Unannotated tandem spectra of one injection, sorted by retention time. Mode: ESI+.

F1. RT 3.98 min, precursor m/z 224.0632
strong (>30%): 93.0343 132.1213 145.0658 209.0128

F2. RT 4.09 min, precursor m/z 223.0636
strong (>30%): 56.0533 57.0789 107.0477 136.8489 140.8882 145.0660 149.0081 149.0251 155.8801 209.0134

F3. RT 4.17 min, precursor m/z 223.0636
strong (>30%): 173.5170 173.5266
medium (5-30%): 51.4573 77.8804 105.1685 195.7459 209.0131

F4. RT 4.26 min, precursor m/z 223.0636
strong (>30%): 173.5175 173.5266 209.0135
medium (5-30%): 54.9031 60.5308 63.8507 75.1943 83.6635 104.6358 117.3028 122.1541 124.7323 142.2785 149.6410 177.3246

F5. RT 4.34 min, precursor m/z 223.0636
strong (>30%): 173.5239 209.0130
medium (5-30%): 59.2484 75.3547 81.9905 98.7369 145.0658 172.5070 213.4747

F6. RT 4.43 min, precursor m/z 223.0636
strong (>30%): 173.5246
medium (5-30%): 57.4072 66.4606 70.4259 93.2987 117.0708 131.5584 136.5263 209.0132

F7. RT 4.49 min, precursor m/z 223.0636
strong (>30%): 173.5200
medium (5-30%): 75.1316 77.0429 77.3272 87.3635 102.8104 129.5989 177.4668 181.3066 209.0137

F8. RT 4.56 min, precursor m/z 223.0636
strong (>30%): 173.5236 209.0127
medium (5-30%): 53.6884 95.3958 95.6705 107.3596 108.3555 213.1024

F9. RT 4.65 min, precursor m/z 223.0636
strong (>30%): 68.9064 77.8968 123.0278 145.0654 179.9970 209.0128

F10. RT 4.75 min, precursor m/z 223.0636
strong (>30%): 68.0552 111.0351 145.0659 159.8594

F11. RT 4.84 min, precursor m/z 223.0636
strong (>30%): 91.0582 91.8632 134.8465 168.8280 209.0133

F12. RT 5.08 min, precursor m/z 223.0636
strong (>30%): 84.9604 209.0131
medium (5-30%): 57.9508 71.0337 82.8892 145.0652 149.0246

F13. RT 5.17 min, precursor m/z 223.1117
strong (>30%): 50.9632 103.8636 105.8720 109.1018 137.8866 203.7646 209.0137

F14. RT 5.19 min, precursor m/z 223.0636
strong (>30%): 53.0088 93.9043 145.0658 161.8830 167.0136

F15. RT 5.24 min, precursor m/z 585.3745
strong (>30%): 102.0921
medium (5-30%): 338.0632 474.8625 521.1981

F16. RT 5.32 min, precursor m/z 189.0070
strong (>30%): 84.9605
medium (5-30%): 87.0901 129.0954 178.0085

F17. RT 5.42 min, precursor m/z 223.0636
strong (>30%): 59.0855 70.0877 124.8540 209.0137

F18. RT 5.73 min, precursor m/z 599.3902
strong (>30%): 184.1697 216.1230 298.2010
medium (5-30%): 53.0312 84.0814 121.8554 123.1177 151.0235 166.1605 202.1087 285.1827 302.1971 339.8189 385.2728 491.3839 499.3048 599.3922

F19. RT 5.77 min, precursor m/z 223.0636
strong (>30%): 54.9040 84.9604 106.0666 129.0466 145.0654 164.2083 188.9435

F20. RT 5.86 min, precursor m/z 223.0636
strong (>30%): 173.5247
medium (5-30%): 56.5195 81.9153 84.9603 86.7807 96.5807 147.4731 149.0244 166.3623

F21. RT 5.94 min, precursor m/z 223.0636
strong (>30%): 84.9605
medium (5-30%): 87.0645 87.8694 95.8954 128.9981 133.9934 163.0849

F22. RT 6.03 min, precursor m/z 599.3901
strong (>30%): 102.0922 216.1247
medium (5-30%): 52.0007 92.9046 123.1176 170.1321 202.1076 298.2036 302.1988 385.2711 430.1654 484.1954 599.3942

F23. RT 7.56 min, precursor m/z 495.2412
strong (>30%): 495.2415
medium (5-30%): 65.0902 70.9503 84.9090 157.1748 177.7886 202.1093 437.2395 458.1820

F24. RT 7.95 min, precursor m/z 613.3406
strong (>30%): 613.3410
weak (<5%): 97.0181 119.9478 121.1482 124.8562 144.1810 168.9374 187.9736 197.8035 333.7106 352.1925 428.0823

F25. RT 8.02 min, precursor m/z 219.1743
strong (>30%): 88.0765 102.0922 106.0865
medium (5-30%): 84.9604 200.2024 203.1342 203.1446 219.1760
weak (<5%): 67.9377 105.0877 121.8410 154.0198 211.1488

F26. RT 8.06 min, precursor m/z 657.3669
strong (>30%): 657.3672
medium (5-30%): 61.9689 136.0194 161.1024 296.2534 384.7610 393.9569 520.3772
weak (<5%): 67.8797

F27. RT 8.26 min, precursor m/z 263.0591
strong (>30%): 84.9605 181.0177
medium (5-30%): 119.0503 128.0632 143.0865 163.0081 174.9010 192.9121 193.0190 211.0295
weak (<5%): 77.0338 211.8569 239.8415 259.9467

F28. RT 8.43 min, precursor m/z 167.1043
strong (>30%): 84.9605
medium (5-30%): 88.9912 102.9712 104.9490 106.9648 107.0018
weak (<5%): 87.9940 90.9485 104.9641

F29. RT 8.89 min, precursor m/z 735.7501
strong (>30%): 166.8665 407.9406 707.7552
medium (5-30%): 116.0504 127.0447 185.1467 197.0617 198.0684 224.0719 225.0802 282.0449 298.0416 311.7074 342.3982 425.9552 517.8474 535.8580 553.8644 634.7427 652.7535 670.7608 689.7484

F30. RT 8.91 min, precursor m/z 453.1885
strong (>30%): 453.1887
medium (5-30%): 84.0814 202.1086
weak (<5%): 50.9932 59.9502 263.1228 320.6660 362.2385 362.9849 383.3315

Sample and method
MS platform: Thermo Fusion
Run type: standard
Material: metabolite standards
Dataset: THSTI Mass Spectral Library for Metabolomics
